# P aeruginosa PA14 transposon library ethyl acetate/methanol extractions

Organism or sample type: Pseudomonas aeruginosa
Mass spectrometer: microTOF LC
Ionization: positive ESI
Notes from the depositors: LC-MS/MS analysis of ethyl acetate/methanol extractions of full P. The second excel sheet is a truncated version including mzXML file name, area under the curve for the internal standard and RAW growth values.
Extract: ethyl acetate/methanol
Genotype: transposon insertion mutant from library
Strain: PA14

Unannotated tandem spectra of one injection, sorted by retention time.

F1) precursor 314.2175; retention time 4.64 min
> 130.0614 169
> 133.0529 186
> 134.0547 164
> 146.0637 266
> 158.0603 469
> 159.0679 1000
> 160.0784 345
> 163.0599 147
> 172.0762 531
> 173.0833 254
> 174.0637 266
> 175.0622 780
> 176.0695 271
> 183.0670 175
> 184.0753 503
> 185.0819 351
> 186.0645 243
> 188.0719 356
> 196.0746 175
> 198.0996 401
> 199.1058 158
> 201.0829 186
> 202.0930 181
> 210.0913 147
> 212.1125 249
> 216.1045 531
> 224.1136 153
> 225.1255 153
> 227.1295 192
> 231.1335 158
> 240.1403 158
> 244.1279 181
> 296.2008 610
> 296.3431 186
> 297.1998 288
> 312.1987 356

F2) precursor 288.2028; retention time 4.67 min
> 146.0602 138
> 147.0669 114
> 158.0592 131
> 159.0688 1000
> 160.0711 134
> 162.0551 259
> 172.0748 401
> 173.0798 77
> 174.0598 54
> 175.0632 716
> 176.0680 163
> 184.0762 49
> 186.0829 323
> 188.0702 265
> 189.0741 59
> 200.1069 64
> 202.0862 57
> 214.1200 69
> 228.1380 56
> 270.1848 74
> 286.1834 421

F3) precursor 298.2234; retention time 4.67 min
> 145.0533 68
> 158.0592 78
> 159.0686 1000
> 160.0718 275
> 172.0755 970
> 173.0804 329
> 174.0804 52
> 184.0761 171
> 185.0818 126
> 186.0917 91
> 198.0898 79
> 210.0928 71
> 212.1039 51
> 296.1987 234

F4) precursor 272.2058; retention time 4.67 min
> 145.0560 44
> 146.0607 47
> 147.0639 49
> 159.0673 1000
> 160.0728 200
> 172.0776 640
> 173.0795 178
> 175.0642 104
> 184.0763 589
> 185.0809 291
> 186.0828 110
> 198.0931 93
> 270.1872 506

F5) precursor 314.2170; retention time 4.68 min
> 115.0538 84
> 116.0542 79
> 132.0474 71
> 144.0800 92
> 146.0566 170
> 156.0714 105
> 158.0611 322
> 159.0661 1000
> 160.0726 209
> 161.0717 97
> 162.0541 461
> 163.0597 71
> 171.1170 113
> 172.0743 615
> 173.0763 97
> 174.0579 259
> 175.0594 840
> 176.0681 97
> 183.0754 139
> 184.0795 390
> 185.0793 395
> 188.0733 165
> 189.0760 194
> 196.0690 97
> 202.0872 76
> 203.0942 73
> 208.0198 76
> 210.0898 168
> 212.1001 118
> 213.0748 73
> 216.0958 128
> 228.1390 73
> 246.1073 79
> 263.1180 105
> 284.1986 128
> 296.2197 92

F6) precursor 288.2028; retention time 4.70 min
> 130.0669 43
> 146.0592 81
> 147.0692 80
> 158.0606 155
> 159.0685 1000
> 160.0715 150
> 162.0550 298
> 172.0755 253
> 173.0807 76
> 175.0630 497
> 176.0701 136
> 186.0865 341
> 188.0727 139
> 189.0753 41
> 214.1195 56
> 270.1860 64
> 286.1864 253

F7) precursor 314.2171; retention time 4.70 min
> 95.0843 96
> 130.0630 101
> 132.0844 99
> 146.0559 223
> 147.0476 90
> 158.0697 93
> 159.0682 1000
> 160.0744 400
> 162.0512 549
> 170.0602 87
> 172.0771 631
> 173.0825 242
> 174.0526 220
> 175.0642 355
> 176.0702 217
> 183.0704 161
> 184.0763 194
> 186.0842 155
> 187.0845 87
> 188.0720 606
> 196.0744 124
> 198.0944 132
> 199.1312 96
> 200.0992 87
> 201.1123 127
> 202.0877 141
> 215.1064 101
> 216.0925 113
> 224.1044 178
> 225.0928 101
> 230.1271 155
> 244.1320 115
> 245.1081 178
> 254.1623 132
> 296.2122 220
> 312.2070 118

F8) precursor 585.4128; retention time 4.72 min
> 186.0894 46
> 286.2230 50
> 288.1935 550
> 289.1953 113
> 296.2021 217
> 298.2172 1000
> 299.2179 228
> 300.2069 80
> 315.2709 41

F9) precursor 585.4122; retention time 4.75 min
> 159.0643 47
> 270.1956 53
> 288.1972 329
> 289.1957 63
> 296.2007 216
> 297.2013 75
> 298.2168 1000
> 299.2209 101
> 314.2052 67
> 341.0617 45
> 582.2819 41
> 582.8204 61

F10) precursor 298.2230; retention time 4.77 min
> 145.0513 52
> 158.0614 69
> 159.0688 1000
> 160.0745 164
> 172.0770 958
> 173.0826 255
> 183.0682 123
> 184.0767 176
> 185.0824 144
> 186.0907 96
> 196.0767 53
> 198.0902 109
> 210.0921 189
> 211.1007 59
> 212.1060 51
> 296.2016 488

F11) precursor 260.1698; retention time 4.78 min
> 130.0703 53
> 133.0531 75
> 144.0957 68
> 146.0588 222
> 147.0689 303
> 148.0786 75
> 159.0584 75
> 160.0706 64
> 161.0398 77
> 162.0525 64
> 172.0693 73
> 174.0482 49
> 175.0634 1000
> 176.0632 310
> 184.0863 45
> 186.0577 274
> 187.0607 66
> 188.0734 154
> 189.0750 56
> 192.0755 68
> 198.9153 41
> 202.0856 62
> 258.1519 162

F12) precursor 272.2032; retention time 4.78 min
> 69.0716 22
> 118.0612 22
> 130.0630 32
> 142.0601 36
> 146.0611 81
> 147.0705 23
> 154.0716 29
> 156.1754 30
> 159.0665 300
> 160.0827 42
> 167.0645 28
> 168.0837 25
> 172.0774 280
> 173.0741 28
> 174.0987 28
> 175.0618 167
> 176.0722 29
> 181.8017 36
> 182.1198 36
> 184.0744 270
> 185.0819 101
> 186.0550 55
> 187.0636 19
> 188.0651 46
> 189.0838 46
> 198.0936 33
> 200.0722 43
> 201.0781 35
> 202.0968 21
> 270.1883 390
> 272.2024 1000

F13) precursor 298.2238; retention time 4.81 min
> 159.0692 750
> 160.0724 149
> 172.0767 1000
> 173.0814 188
> 184.0773 65
> 185.0832 43
> 186.0920 69
> 198.0917 82
> 296.2012 112

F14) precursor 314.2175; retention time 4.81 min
> 129.0691 77
> 130.0631 109
> 132.0453 72
> 146.0640 327
> 158.0604 434
> 159.0700 1000
> 160.0749 570
> 162.0562 339
> 167.0729 97
> 171.0635 79
> 172.0772 547
> 173.0826 90
> 174.0582 531
> 175.0608 701
> 176.0695 329
> 183.0694 190
> 184.0744 471
> 185.0832 343
> 186.0903 158
> 188.0724 677
> 189.0751 84
> 196.0767 288
> 197.0839 109
> 198.0908 232
> 200.0791 197
> 201.0743 70
> 202.0860 158
> 212.1005 74
> 213.0901 81
> 216.1048 107
> 217.0428 88
> 226.1258 130
> 230.1166 172
> 263.1111 121
> 296.1957 179
> 312.2070 230

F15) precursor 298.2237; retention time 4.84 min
> 158.0595 48
> 159.0687 700
> 160.0735 123
> 172.0766 1000
> 173.0823 207
> 184.0768 64
> 186.0909 65
> 198.0895 59
> 296.2021 78

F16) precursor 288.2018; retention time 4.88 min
> 146.0599 45
> 147.0683 57
> 158.0631 14
> 159.0672 51
> 160.0714 15
> 172.0747 30
> 174.0555 15
> 175.0641 317
> 176.0667 58
> 186.0579 176
> 187.0603 29
> 188.0710 116
> 189.0793 25
> 200.0749 20
> 202.0875 23
> 286.1950 183
> 288.1985 1000

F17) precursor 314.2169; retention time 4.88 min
> 130.0631 40
> 146.0616 70
> 147.0667 26
> 158.0618 110
> 159.0675 370
> 160.0730 106
> 162.0556 59
> 163.0521 33
> 168.0795 27
> 172.0770 242
> 173.0843 80
> 174.0581 76
> 175.0643 288
> 176.0641 77
> 183.0674 61
> 184.0760 116
> 185.0804 50
> 186.0621 69
> 187.0922 27
> 188.0721 164
> 189.0763 99
> 196.0770 26
> 198.0921 129
> 199.0896 31
> 200.0760 43
> 202.0807 53
> 210.0910 27
> 211.0972 37
> 216.1072 63
> 228.1076 24
> 230.1157 60
> 268.1717 48
> 284.2063 26
> 296.2007 80
> 312.2301 233
> 314.2140 1000

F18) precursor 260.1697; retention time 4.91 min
> 146.0624 138
> 147.0677 242
> 155.0624 68
> 158.0531 118
> 175.0650 1000
> 176.0706 163
> 186.0601 172
> 187.1521 54
> 188.0732 52
> 189.0728 72
> 200.1085 43
> 202.0841 59
> 235.9363 50
> 258.1501 118

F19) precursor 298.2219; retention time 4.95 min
> 128.0644 9
> 130.0716 17
> 131.0462 9
> 144.0804 12
> 147.0642 10
> 159.0692 210
> 160.0750 37
> 161.0721 13
> 162.0768 11
> 170.0602 11
> 171.0674 12
> 172.0751 218
> 173.0811 90
> 183.0720 22
> 184.0750 199
> 185.0824 169
> 186.0899 48
> 187.0873 18
> 189.0867 9
> 196.0757 10
> 198.0857 22
> 199.0928 28
> 210.0942 29
> 214.1194 16
> 226.1223 18
> 240.1350 12
> 268.1597 10
> 270.1989 10
> 296.2025 67
> 298.2178 1000

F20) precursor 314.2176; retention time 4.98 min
> 130.0646 85
> 132.0462 61
> 146.0607 351
> 147.0660 133
> 156.0744 60
> 158.0618 286
> 159.0679 1000
> 160.0728 253
> 161.0808 83
> 162.0547 260
> 172.0759 528
> 173.0818 188
> 174.0557 185
> 175.0611 864
> 176.0686 180
> 177.0670 61
> 183.0674 165
> 184.0751 272
> 185.0811 181
> 186.0827 197
> 188.0709 500
> 189.0722 76
> 198.0911 249
> 199.0962 83
> 201.1056 57
> 202.0874 114
> 210.0908 57
> 212.1082 88
> 216.1004 162
> 226.1189 56
> 230.1174 111
> 240.1399 66
> 268.1722 65
> 272.2019 63
> 296.1953 212
> 312.2304 657

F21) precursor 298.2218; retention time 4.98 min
> 159.0680 249
> 160.0718 21
> 168.0832 22
> 169.0840 13
> 172.0748 181
> 173.0817 28
> 175.0644 15
> 183.0659 32
> 184.0758 241
> 185.0842 171
> 186.0897 130
> 198.0917 55
> 199.1006 15
> 210.0872 18
> 212.1025 15
> 214.1166 11
> 226.1222 13
> 296.1998 49
> 298.2178 1000

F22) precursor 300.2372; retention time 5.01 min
> 159.0688 258
> 160.0739 31
> 168.0805 31
> 172.0772 220
> 173.0844 33
> 184.0759 253
> 185.0842 136
> 186.0921 63
> 198.0931 29
> 298.2191 592
> 300.2332 1000

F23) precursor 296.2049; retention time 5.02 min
> 145.0496 58
> 156.1038 43
> 159.0676 576
> 168.0808 106
> 172.0755 371
> 173.0786 90
> 183.0703 70
> 184.0755 1000
> 185.0852 592
> 186.0877 248
> 196.0768 46
> 198.0914 267
> 200.1084 55
> 210.0932 249
> 211.1002 128
> 212.1090 91
> 228.1397 40
> 296.2065 233

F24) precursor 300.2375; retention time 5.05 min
> 159.0686 256
> 160.0747 22
> 168.0808 26
> 172.0769 184
> 173.0809 42
> 184.0763 191
> 185.0835 156
> 186.0897 49
> 198.0909 23
> 298.2188 520
> 300.2339 1000

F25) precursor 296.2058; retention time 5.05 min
> 158.0648 79
> 159.0680 367
> 168.0820 110
> 172.0783 227
> 183.0689 82
> 184.0766 1000
> 185.0827 423
> 186.0919 158
> 198.0914 115
> 210.0904 51
> 296.2026 75

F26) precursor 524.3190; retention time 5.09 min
> 93.0627 54
> 97.0647 66
> 111.0356 70
> 153.1275 104
> 158.9999 46
> 169.0477 141
> 183.0932 73
> 184.1382 64
> 187.0576 159
> 209.0789 44
> 211.1327 288
> 214.1135 58
> 221.1088 56
> 222.1051 52
> 227.0919 41
> 235.0849 58
> 263.0490 41
> 273.1512 56
> 274.1001 56
> 287.1472 50
> 315.1578 54
> 323.1514 48
> 329.1561 60
> 329.6693 41
> 357.1904 1000
> 358.1987 75
> 379.2449 72
> 381.2580 722
> 382.2560 157
> 391.1576 114
> 409.1602 48
> 415.2424 54
> 477.2506 41
> 481.2414 58
> 515.3272 70

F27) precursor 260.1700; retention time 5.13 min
> 119.0679 130
> 127.8268 88
> 130.0633 105
> 146.0495 139
> 147.0627 340
> 148.0711 101
> 159.0699 92
> 175.0636 1000
> 176.0695 206
> 177.0744 235
> 186.0597 458
> 188.0695 344
> 190.0759 130
> 211.0841 118
> 218.1055 126
> 258.1509 109

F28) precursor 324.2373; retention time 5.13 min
> 104.9883 53
> 117.0525 67
> 121.9576 51
> 146.0561 71
> 159.0689 309
> 160.0709 138
> 168.0798 53
> 172.0723 382
> 183.0676 58
> 184.0768 503
> 185.0953 124
> 186.0898 75
> 187.0650 42
> 190.0390 84
> 192.0495 47
> 197.0816 62
> 198.0930 244
> 199.0941 98
> 214.1139 53
> 224.1005 51
> 225.1217 42
> 228.1401 51
> 233.0960 47
> 239.1291 42
> 246.1185 47
> 294.1786 42
> 322.3161 38
> 324.2327 1000

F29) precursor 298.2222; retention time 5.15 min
> 159.0696 214
> 160.0707 26
> 168.0814 40
> 172.0764 162
> 184.0767 425
> 185.0822 267
> 186.0898 93
> 198.0901 34
> 298.2190 1000

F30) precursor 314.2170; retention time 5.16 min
> 146.0581 212
> 147.0724 204
> 153.0137 82
> 156.0802 65
> 158.0587 167
> 159.0681 527
> 160.0748 63
> 172.0787 375
> 173.0830 100
> 174.0563 167
> 175.0634 1000
> 176.0717 353
> 183.0716 93
> 184.0777 677
> 185.0839 98
> 186.0840 290
> 188.0735 421
> 189.0756 245
> 190.0849 104
> 192.0584 63
> 196.0782 65
> 198.0952 358
> 199.0828 104
> 200.0713 80
> 201.0838 100
> 202.0901 165
> 212.1056 299
> 214.0933 67
> 216.0959 67
> 226.1185 108
> 227.0842 119
> 230.1108 143
> 242.1152 65
> 245.1020 243
> 263.1180 65
> 312.2296 553

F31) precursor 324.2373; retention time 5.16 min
> 147.0260 34
> 150.1338 39
> 155.0706 36
> 156.0882 31
> 158.0613 32
> 159.0678 312
> 160.0764 146
> 161.0807 68
> 162.0286 34
> 168.0799 98
> 171.0680 39
> 172.0745 624
> 173.0816 137
> 180.0532 41
> 183.0638 45
> 184.0754 313
> 185.0844 351
> 186.0947 126
> 187.0980 31
> 189.0318 39
> 190.0355 111
> 196.0771 34
> 198.0943 380
> 199.1010 229
> 200.1051 57
> 210.0887 50
> 212.1135 75
> 214.1185 27
> 224.1092 81
> 225.1254 80
> 260.1425 27
> 287.1156 32
> 292.3450 34
> 324.2338 1000

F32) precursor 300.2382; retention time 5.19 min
> 159.0690 178
> 160.0722 39
> 168.0808 31
> 172.0756 127
> 173.0816 48
> 184.0761 203
> 185.0828 122
> 186.0911 51
> 298.2183 473
> 300.2339 1000

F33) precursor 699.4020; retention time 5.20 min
> 211.1330 182
> 239.1584 41
> 273.0988 75
> 289.1600 57
> 300.2440 50
> 315.1048 1000
> 316.1119 81
> 333.1099 111
> 334.1170 89
> 357.1969 142
> 357.4274 41
> 407.2741 503
> 408.2831 50
> 409.2904 281
> 503.2434 161
> 504.2479 67
> 553.3203 200
> 554.3328 159
> 575.2742 60
> 576.6815 43
> 577.9833 62
> 692.7250 57
> 699.3936 812

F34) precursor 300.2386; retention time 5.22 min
> 159.0695 176
> 160.0746 30
> 168.0831 8
> 172.0768 169
> 173.0830 45
> 184.0767 49
> 185.0853 21
> 186.0920 23
> 298.2173 131
> 300.2348 1000

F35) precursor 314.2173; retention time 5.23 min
> 104.0500 33
> 132.0775 23
> 146.0614 133
> 147.0667 29
> 158.0596 45
> 159.0672 222
> 160.0732 114
> 162.0555 83
> 172.0735 97
> 173.0861 45
> 174.0508 51
> 175.0635 370
> 176.0662 98
> 183.0710 41
> 184.0752 69
> 185.0516 30
> 186.0874 85
> 187.0875 51
> 188.0718 191
> 198.0905 158
> 199.0911 26
> 200.1028 45
> 201.0715 35
> 212.1040 31
> 214.0904 57
> 217.0431 26
> 240.1285 44
> 245.1015 59
> 260.0661 32
> 263.1124 30
> 282.1901 25
> 287.1586 25
> 296.3438 24
> 298.2155 42
> 312.2007 89
> 314.2141 1000

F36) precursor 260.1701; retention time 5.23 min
> 130.0633 81
> 143.0726 93
> 146.0596 146
> 147.0672 313
> 148.0711 57
> 172.0697 57
> 174.0570 55
> 175.0630 1000
> 176.0641 260
> 186.0547 284
> 187.0563 48
> 188.0654 69
> 189.0801 141
> 190.0847 93
> 200.0726 50
> 249.1275 55
> 258.1579 72

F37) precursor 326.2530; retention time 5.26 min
> 145.0517 24
> 146.0270 40
> 159.0688 226
> 160.0739 84
> 170.0524 24
> 172.0761 547
> 173.0814 125
> 183.0711 73
> 184.0773 242
> 185.0799 65
> 186.0897 85
> 190.0361 31
> 198.0916 176
> 199.0952 71
> 200.1113 47
> 210.0929 41
> 226.1295 31
> 324.2304 467
> 326.2484 1000

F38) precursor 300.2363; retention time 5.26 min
> 146.0586 24
> 147.0724 25
> 159.0694 128
> 160.0703 60
> 172.0778 128
> 173.0889 37
> 184.0753 95
> 185.0816 72
> 186.0931 42
> 188.0645 29
> 192.0585 17
> 199.0971 18
> 201.1200 18
> 202.0984 13
> 214.1328 20
> 242.1252 16
> 260.2556 16
> 298.2189 254
> 298.3479 19
> 300.2337 1000

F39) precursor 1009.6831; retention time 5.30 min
> 129.0549 51
> 135.1175 44
> 153.1286 650
> 171.1390 1000
> 172.1386 157
> 189.1507 273
> 239.0928 92
> 257.1003 42
> 275.1160 81
> 293.1217 62
> 341.2675 102
> 342.2729 61
> 359.2774 174
> 360.2882 41

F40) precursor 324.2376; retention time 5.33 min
> 146.0551 37
> 159.0686 230
> 160.0759 107
> 171.0663 27
> 172.0763 477
> 173.0808 81
> 174.0856 22
> 183.0663 51
> 184.0768 353
> 185.0838 184
> 186.0900 89
> 190.0296 27
> 196.0718 27
> 198.0920 444
> 199.0973 84
> 200.1027 29
> 210.0918 22
> 212.1065 76
> 214.1216 24
> 224.1087 32
> 225.1164 32
> 240.1356 38
> 324.2332 1000
